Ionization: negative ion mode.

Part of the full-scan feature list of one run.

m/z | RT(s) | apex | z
325.092 | 239 | 5.2e1 | -
755.188 | 239 | 3.3e3 | 1
808.104 | 239 | 7.3e1 | -
455.075 | 239 | 5.7e1 | -
265.072 | 239 | 4.7e1 | -
609.146 | 240 | 1.8e2 | -
519.182 | 240 | 1.3e2 | -
853.174 | 240 | 5.2e1 | -
611.151 | 240 | 3.8e1 | -
681.232 | 240 | 1.2e2 | -
433.204 | 241 | 5.8e1 | -
797.308 | 241 | 3.9e1 | -
836.369 | 241 | 3.9e1 | -
431.185 | 242 | 5.3e2 | 1
385.181 | 242 | 3.5e2 | -
433.197 | 242 | 7.8e1 | -
223.134 | 242 | 6.6e1 | -
667.178 | 242 | 5.9e1 | 1
137.009 | 242 | 5.1e1 | -
161.043 | 242 | 4.5e1 | -
389.120 | 242 | 1.8e2 | -
193.047 | 242 | 1.0e2 | -
153.089 | 242 | 4.9e1 | -
650.083 | 242 | 4.6e1 | -
369.077 | 243 | 3.8e2 | -
195.063 | 243 | 4.6e1 | -
991.351 | 243 | 4.2e1 | -
370.086 | 243 | 7.9e1 | -
355.104 | 244 | 5.8e1 | -
137.005 | 244 | 5.2e1 | -
339.103 | 244 | 4.5e1 | -
785.202 | 244 | 6.5e1 | -
533.157 | 248 | 6.4e1 | -
551.164 | 248 | 5.6e1 | -
825.231 | 249 | 1.1e2 | -
1341.313 | 249 | 7.9e1 | 1
648.153 | 250 | 1.0e2 | 2
460.124 | 250 | 9.9e1 | -
369.077 | 251 | 1.7e2 | 1
130.085 | 251 | 7.5e1 | -
703.019 | 252 | 1.0e2 | -
659.110 | 252 | 6.9e1 | -
172.097 | 252 | 5.6e1 | -
422.966 | 252 | 4.1e1 | -
209.041 | 252 | 3.4e2 | -
133.012 | 252 | 1.9e2 | -
207.027 | 252 | 1.2e2 | -
225.037 | 252 | 1.2e2 | -
208.035 | 252 | 1.1e2 | -
164.043 | 252 | 1.1e2 | -
149.021 | 252 | 1.0e2 | -
115.001 | 252 | 1.0e2 | -
704.013 | 252 | 8.1e1 | -
135.043 | 252 | 6.7e1 | -
150.030 | 252 | 6.7e1 | -
705.028 | 252 | 5.7e1 | -
210.049 | 252 | 5.4e1 | -
164.009 | 252 | 5.3e1 | -
720.009 | 252 | 5.2e1 | -
165.050 | 252 | 4.6e1 | -
163.036 | 253 | 1.7e2 | -
137.015 | 253 | 1.0e2 | -
469.971 | 253 | 6.4e1 | -
720.021 | 253 | 5.4e1 | -
769.192 | 253 | 5.2e1 | -
151.038 | 253 | 3.8e1 | -
389.121 | 256 | 8.5e1 | -
692.056 | 256 | 6.4e1 | -
593.139 | 256 | 1.5e3 | 1
646.052 | 256 | 3.9e1 | 1
402.083 | 257 | 6.2e2 | 1
915.267 | 257 | 5.3e1 | -
696.148 | 257 | 6.8e1 | -
101.023 | 257 | 4.2e1 | -
420.032 | 258 | 1.2e2 | 1
235.114 | 258 | 1.1e2 | -
137.007 | 258 | 5.5e1 | -
581.177 | 259 | 7.6e1 | -
739.199 | 262 | 7.4e1 | -
441.273 | 262 | 4.7e1 | -
753.214 | 262 | 2.1e2 | 1
431.188 | 263 | 1.1e2 | -
530.104 | 263 | 9.5e1 | -
431.183 | 264 | 9.3e1 | -
475.170 | 264 | 8.0e1 | -
386.191 | 264 | 6.1e1 | -
361.161 | 264 | 3.7e1 | -
402.085 | 264 | 2.5e2 | -
523.219 | 264 | 5.3e1 | -
419.130 | 266 | 3.9e1 | -
521.193 | 266 | 8.8e1 | -
739.198 | 267 | 4.1e1 | -
563.129 | 268 | 4.6e1 | 1
813.311 | 268 | 1.1e2 | -
829.297 | 268 | 4.2e1 | -
478.052 | 271 | 1.3e3 | -
480.058 | 271 | 7.5e2 | 1
575.969 | 271 | 1.8e2 | 1
543.047 | 271 | 9.8e1 | -
477.037 | 271 | 4.0e3 | -
446.034 | 271 | 1.4e3 | -
447.043 | 271 | 9.8e2 | -
479.055 | 271 | 9.5e2 | -
448.056 | 271 | 5.9e2 | 1
509.046 | 271 | 1.9e2 | -
955.124 | 271 | 1.0e2 | -
1008.033 | 271 | 7.9e1 | -
547.986 | 271 | 5.5e1 | -
525.039 | 271 | 5.1e1 | -
977.112 | 271 | 4.7e1 | -
511.052 | 271 | 4.3e1 | -
979.079 | 271 | 3.9e1 | -
464.067 | 272 | 1.6e2 | -
547.013 | 272 | 4.8e1 | -
512.039 | 273 | 3.9e1 | 1
431.184 | 274 | 8.1e2 | 1
530.102 | 274 | 2.8e2 | -
421.164 | 274 | 3.8e1 | -
753.219 | 276 | 8.3e1 | -
577.138 | 277 | 4.2e3 | -
578.149 | 277 | 1.5e3 | 1
676.065 | 277 | 2.3e2 | -
677.070 | 277 | 1.7e2 | 1
1155.312 | 277 | 8.5e1 | 1
640.142 | 277 | 5.6e1 | -
633.262 | 278 | 4.2e1 | -
975.349 | 278 | 3.8e1 | -
565.184 | 280 | 1.2e2 | 1
607.158 | 281 | 4.1e1 | -
329.134 | 282 | 1.5e2 | -
359.146 | 282 | 8.1e1 | -
620.113 | 282 | 4.9e1 | -
521.195 | 282 | 1.8e2 | 1
781.285 | 283 | 9.7e1 | -
454.013 | 284 | 7.0e1 | -
717.270 | 287 | 6.7e1 | 1
533.159 | 287 | 1.1e2 | 1
353.098 | 288 | 4.8e1 | -
562.054 | 288 | 3.8e1 | -
341.116 | 289 | 1.9e2 | 1
387.161 | 289 | 3.9e1 | -
389.119 | 289 | 1.2e2 | -
753.214 | 290 | 4.4e1 | -
510.070 | 291 | 7.8e1 | -
193.048 | 292 | 5.6e1 | -
474.140 | 292 | 5.5e1 | -
483.987 | 293 | 2.6e2 | -
510.184 | 293 | 8.9e1 | 1
455.995 | 293 | 9.9e1 | -
701.121 | 294 | 2.5e2 | -
711.131 | 294 | 8.1e1 | 1
309.097 | 294 | 7.4e1 | -
800.102 | 294 | 5.8e1 | -
223.038 | 294 | 2.2e3 | -
732.048 | 294 | 1.8e3 | 1
339.066 | 294 | 9.5e2 | -
224.061 | 294 | 7.0e2 | -
703.098 | 294 | 4.8e2 | 1
208.032 | 294 | 3.8e2 | -
179.066 | 294 | 3.5e2 | -
223.414 | 294 | 1.9e2 | -
340.074 | 294 | 1.9e2 | -
165.049 | 294 | 1.3e2 | -
702.108 | 294 | 1.2e2 | -
1073.131 | 294 | 1.1e2 | 1
737.057 | 294 | 9.7e1 | 1
728.053 | 294 | 9.5e1 | -
163.037 | 294 | 8.8e1 | -
239.055 | 294 | 8.4e1 | -
649.169 | 294 | 8.1e1 | -
1071.125 | 294 | 8.0e1 | 1
209.041 | 294 | 7.3e1 | -
223.508 | 294 | 6.7e1 | -
338.062 | 294 | 6.4e1 | -
741.065 | 294 | 5.4e1 | -
801.079 | 294 | 4.8e1 | -
748.042 | 294 | 4.6e1 | -
677.121 | 295 | 2.2e3 | 1
164.040 | 295 | 8.0e2 | -
427.095 | 295 | 4.1e2 | 1
438.989 | 295 | 3.5e2 | 1
731.043 | 295 | 3.0e2 | -
517.128 | 295 | 1.9e2 | 1
222.051 | 295 | 1.7e2 | -
149.022 | 295 | 1.6e2 | -
401.119 | 295 | 1.4e2 | -
561.115 | 295 | 9.7e1 | 1
445.107 | 295 | 9.2e1 | -
1070.111 | 295 | 7.4e1 | -
147.044 | 295 | 6.7e1 | -
665.125 | 295 | 6.5e1 | -
207.029 | 295 | 6.1e1 | -
116.926 | 295 | 4.8e1 | -
357.131 | 295 | 4.7e1 | -
768.031 | 295 | 4.6e1 | -
436.996 | 295 | 3.8e1 | -
730.040 | 295 | 3.3e2 | -
695.142 | 295 | 5.7e1 | -
342.104 | 295 | 3.9e1 | -
699.112 | 295 | 3.6e1 | 1
